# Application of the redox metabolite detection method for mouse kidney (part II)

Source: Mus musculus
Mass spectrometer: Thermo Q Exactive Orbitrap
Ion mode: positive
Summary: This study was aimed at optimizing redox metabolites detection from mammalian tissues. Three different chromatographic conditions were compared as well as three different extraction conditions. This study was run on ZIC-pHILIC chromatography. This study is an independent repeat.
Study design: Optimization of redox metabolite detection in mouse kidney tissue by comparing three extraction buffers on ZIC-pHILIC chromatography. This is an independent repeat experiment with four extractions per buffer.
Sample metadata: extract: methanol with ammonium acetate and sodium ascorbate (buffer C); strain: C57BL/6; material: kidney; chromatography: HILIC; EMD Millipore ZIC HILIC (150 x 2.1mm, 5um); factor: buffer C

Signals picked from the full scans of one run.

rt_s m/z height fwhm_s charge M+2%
123 345.274 1.1e6 10 - -
123 277.100 9.0e5 12 - -
123 474.357 5.6e5 12 - -
123 622.407 4.9e5 10 - -
123 84.619 3.6e5 22 - -
123 573.302 3.5e5 7 - -
123 78.061 3.1e5 13 - -
125 478.292 1.3e6 17 - -
125 446.326 1.3e6 12 1 -
125 113.060 1.0e6 17 - -
125 294.126 7.8e5 9 - -
125 478.389 5.4e5 9 - -
125 322.158 4.9e5 9 - -
125 555.292 4.5e5 9 - -
125 90.065 3.6e5 23 - -
125 87.398 3.5e5 22 - -
126 252.078 1.3e6 15 - -
126 510.391 1.1e6 12 1 -
126 438.298 1.0e6 19 - -
126 466.329 9.2e5 19 - -
126 388.226 8.8e5 7 - -
126 414.357 8.2e5 10 - -
126 236.149 7.9e5 7 - -
126 237.196 5.9e5 6 - -
126 184.069 5.0e5 17 - -
126 124.084 3.8e5 15 - -
127 480.344 1.3e6 16 - -
127 613.350 1.2e6 10 - -
127 991.671 1.1e6 13 - -
127 812.671 8.6e5 16 - -
127 251.121 8.2e5 15 - -
127 219.122 7.7e5 7 - -
127 264.180 7.3e5 6 - -
127 78.286 5.8e5 39 - -
127 78.285 5.7e5 29 - -
129 254.075 7.0e5 9 - -
129 236.084 6.3e5 9 - -
130 151.031 9.7e5 15 - -
130 239.996 8.2e5 15 - -
130 240.193 6.6e5 15 - -
130 165.046 5.9e5 16 - -
132 116.062 8.7e5 15 - -
132 444.368 7.7e5 17 - -
132 382.295 7.6e5 15 - -
132 394.295 6.1e5 6 - -
132 166.041 5.9e5 12 - -
132 785.651 5.5e5 41 - -
133 468.308 1.1e6 10 - -
133 813.683 1.0e6 26 - -
133 189.046 7.2e5 16 - -
133 731.606 6.5e5 15 - -
133 137.015 5.0e5 13 - -
133 91.770 4.1e5 19 - -
135 163.031 1.3e6 19 - -
135 128.062 7.9e5 15 - -
135 240.196 7.5e5 15 - -
135 152.026 7.5e5 13 - -
135 119.085 7.1e5 23 - -
136 534.295 9.1e5 22 - -
136 180.102 6.1e5 13 - -
138 146.117 9.3e5 6 - -
138 440.337 7.6e5 16 - -
138 388.254 6.2e5 10 - -
138 206.073 6.2e5 13 - -
138 227.078 4.5e5 7 - -
139 225.081 1.2e6 9 - -
139 222.068 9.3e5 16 - -
139 190.089 8.0e5 7 - -
139 342.264 7.8e5 12 - -
139 414.321 7.1e5 13 - -
139 371.298 6.4e5 12 - -
139 456.404 6.2e5 9 - -
139 815.576 5.7e5 15 - -
139 455.393 4.3e5 10 - -
141 254.058 7.0e5 6 - -
141 690.562 3.9e5 12 - -
141 211.169 3.8e5 15 - -
141 742.536 3.6e5 18 - -
142 241.179 9.4e5 7 - -
142 152.128 8.8e5 10 - -
142 245.185 8.4e5 9 - -
142 386.290 8.0e5 9 - -
142 413.147 7.9e5 7 - -
142 347.106 6.0e5 7 - -
142 164.074 6.0e5 9 - -
142 812.670 4.2e5 25 - -
142 89.060 3.3e5 6 - -
144 304.248 1.2e6 9 - -
144 344.228 8.3e5 9 - -
144 270.089 8.0e5 10 - -
144 218.138 7.9e5 6 - -
144 384.274 7.0e5 10 - -
144 388.305 5.9e5 10 - -
144 223.169 4.9e5 10 - -
144 237.196 4.9e5 47 - -
144 844.524 4.0e5 35 - -
144 89.841 2.4e5 10 - -
145 300.201 9.2e5 7 - -
145 87.399 2.1e5 26 - -
146 302.232 1.1e6 6 - -
146 208.097 1.1e6 7 - -
146 181.079 8.2e5 9 - -
146 275.105 7.1e5 6 - -
146 402.149 7.0e5 7 - -
146 218.084 6.9e5 7 - -
146 318.227 6.0e5 6 - -
146 360.362 5.9e5 13 - -
146 641.184 5.5e5 6 - -
146 461.132 5.5e5 7 - -
146 221.153 4.5e5 6 - -
146 77.950 2.9e5 10 - -
146 113.060 2.5e5 10 - -
146 421.335 2.4e5 211 - -
146 610.184 2.4e5 7 - -
146 143.107 2.3e5 12 - -
146 81.729 2.3e5 18 - -
146 255.159 2.0e5 6 - -
146 84.620 2.0e5 9 - -
146 120.081 1.8e5 24 - -
148 256.175 1.1e6 4 - -
148 360.274 9.5e5 6 - -
148 438.092 8.3e5 9 - -
148 356.109 5.2e5 6 - -
148 172.133 4.9e5 9 - -
148 252.122 4.8e5 7 - -
148 196.097 4.5e5 7 - -
148 261.180 2.3e5 12 - -
149 284.196 8.9e5 10 - -
149 124.087 8.4e5 7 - -
149 240.073 7.5e5 9 - -
149 418.144 6.4e5 10 - -
149 174.058 4.2e5 9 - -
149 770.561 3.2e5 10 - -
149 182.129 3.2e5 15 - -
149 298.201 2.8e5 10 - -
151 177.046 6.0e5 12 - -
151 332.243 3.4e5 21 - -
151 256.055 2.4e5 22 - -
151 742.574 2.3e5 21 - -
151 90.066 2.0e5 28 - -
152 226.099 1.2e6 13 - -
152 242.093 1.0e6 22 - -
152 209.073 7.9e5 12 - -
152 254.058 7.5e5 25 - -
152 279.137 5.4e5 10 - -
152 128.107 5.2e5 12 - -
152 228.096 4.4e5 12 - -
152 436.342 2.5e5 16 - -
152 286.201 2.2e5 9 - -
152 165.028 1.7e5 10 - -
152 820.524 1.6e5 40 - -
154 828.550 5.9e5 10 - -
154 295.120 4.2e5 13 - -
154 259.165 4.0e5 24 - -
154 149.074 3.3e5 12 - -
154 269.098 3.1e5 6 - -
154 726.560 3.0e5 27 - -
154 77.038 1.9e5 9 - -
155 240.180 6.8e5 16 - -
155 205.041 6.6e5 16 - -
155 197.054 3.8e5 15 - -
155 229.154 3.6e5 78 - -
155 247.074 2.7e5 19 - -
155 845.527 2.7e5 10 - -
157 195.057 1.0e6 13 - -
157 212.149 7.4e5 13 - -
157 428.214 5.4e5 13 - -
157 244.091 4.2e5 19 - -
157 254.104 2.1e5 9 - -
157 174.128 1.9e5 201 - -
157 103.956 1.4e5 38 - -
158 163.086 7.5e5 12 - -
158 254.075 6.1e5 19 - -
158 504.210 5.6e5 15 1 -
158 242.085 3.0e5 19 - -
158 190.053 2.7e5 21 - -
158 224.103 2.2e5 19 - -
160 219.080 1.2e6 21 - -
160 814.687 4.4e5 32 1 -
160 441.214 3.0e5 9 - -
160 356.127 2.8e5 21 - -
160 236.122 2.8e5 16 - -
160 829.554 2.6e5 35 - -
160 545.461 2.3e5 49 - -
160 448.291 1.7e5 15 - -
161 725.557 5.1e5 62 - -
161 473.272 4.7e5 21 - -
161 224.040 3.3e5 16 - -
161 220.103 3.1e5 13 - -
161 181.026 2.2e5 9 - -
161 208.064 2.1e5 19 - -
161 374.254 1.8e5 25 - -
161 103.054 1.7e5 22 - -
161 91.054 1.7e5 15 - -
161 116.053 1.2e5 28 - -
163 221.090 4.3e5 19 - -
163 272.104 3.9e5 25 - -
163 723.540 2.0e5 28 - -
163 707.541 1.4e5 24 - -
163 774.599 1.1e5 9 - -
